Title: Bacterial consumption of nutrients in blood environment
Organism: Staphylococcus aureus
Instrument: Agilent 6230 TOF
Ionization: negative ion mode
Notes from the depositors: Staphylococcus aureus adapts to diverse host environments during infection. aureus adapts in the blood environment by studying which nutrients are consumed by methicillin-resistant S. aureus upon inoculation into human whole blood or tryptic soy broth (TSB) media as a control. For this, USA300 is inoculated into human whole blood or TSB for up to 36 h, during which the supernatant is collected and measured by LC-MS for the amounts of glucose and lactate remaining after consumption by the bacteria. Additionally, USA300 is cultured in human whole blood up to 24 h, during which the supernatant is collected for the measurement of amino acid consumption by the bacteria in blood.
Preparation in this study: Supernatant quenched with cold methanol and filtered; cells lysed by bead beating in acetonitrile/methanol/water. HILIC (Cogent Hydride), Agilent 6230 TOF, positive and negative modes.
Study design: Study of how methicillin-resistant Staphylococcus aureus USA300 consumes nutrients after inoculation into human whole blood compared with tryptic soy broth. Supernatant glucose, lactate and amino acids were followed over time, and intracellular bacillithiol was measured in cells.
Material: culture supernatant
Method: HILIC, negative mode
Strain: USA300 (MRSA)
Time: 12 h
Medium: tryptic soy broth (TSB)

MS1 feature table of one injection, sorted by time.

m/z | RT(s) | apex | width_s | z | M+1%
422.168 | 653 | 1.4e4 | 21 | 1 | 26
479.228 | 653 | 1.3e4 | 7 | 1 | 27
279.104 | 653 | 8.4e3 | 8 | - | -
355.122 | 654 | 1.8e4 | 7 | - | -
720.301 | 654 | 1.5e4 | 10 | 1 | 39
90.144 | 654 | 7.8e3 | 23 | - | -
304.124 | 654 | 6.6e3 | 5 | - | -
678.276 | 655 | 1.4e4 | 7 | 1 | 34
351.081 | 655 | 5.7e3 | 7 | - | -
462.174 | 655 | 5.5e3 | 9 | - | -
818.407 | 656 | 4.0e4 | 6 | 1 | 40
648.296 | 656 | 3.3e4 | 6 | 1 | 36
840.389 | 656 | 1.8e4 | 6 | 1 | 48
706.256 | 656 | 1.3e4 | 6 | 1 | 38
716.284 | 656 | 1.2e4 | 6 | 1 | 33
1183.608 | 656 | 9.9e3 | 4 | - | -
670.278 | 656 | 9.8e3 | 6 | 1 | 45
774.243 | 656 | 9.3e3 | 7 | - | -
696.230 | 656 | 8.1e3 | 7 | - | -
784.270 | 656 | 7.0e3 | 8 | 1 | 51
722.247 | 656 | 6.9e3 | 4 | - | -
898.345 | 656 | 6.3e3 | 7 | - | -
764.215 | 656 | 6.0e3 | 5 | - | -
1161.628 | 656 | 5.7e3 | 4 | 1 | 69
137.006 | 656 | 5.4e3 | 8 | - | -
842.230 | 656 | 5.2e3 | 6 | - | -
242.080 | 657 | 5.8e3 | 6 | - | -
686.262 | 658 | 7.1e3 | 8 | - | -
697.241 | 658 | 5.8e3 | 8 | - | -
291.122 | 659 | 2.0e4 | 6 | - | -
369.137 | 659 | 1.4e4 | 6 | - | -
571.131 | 659 | 9.1e3 | 7 | - | -
493.243 | 659 | 7.1e3 | 7 | - | -
129.975 | 660 | 1.2e4 | 24 | - | -
500.184 | 660 | 1.1e4 | 12 | 1 | 33
270.954 | 660 | 7.6e3 | 77 | - | -
209.972 | 661 | 8.2e3 | 86 | - | -
1021.635 | 661 | 7.4e3 | 14 | - | -
509.041 | 661 | 6.6e3 | 37 | - | -
756.266 | 661 | 6.1e3 | 9 | - | -
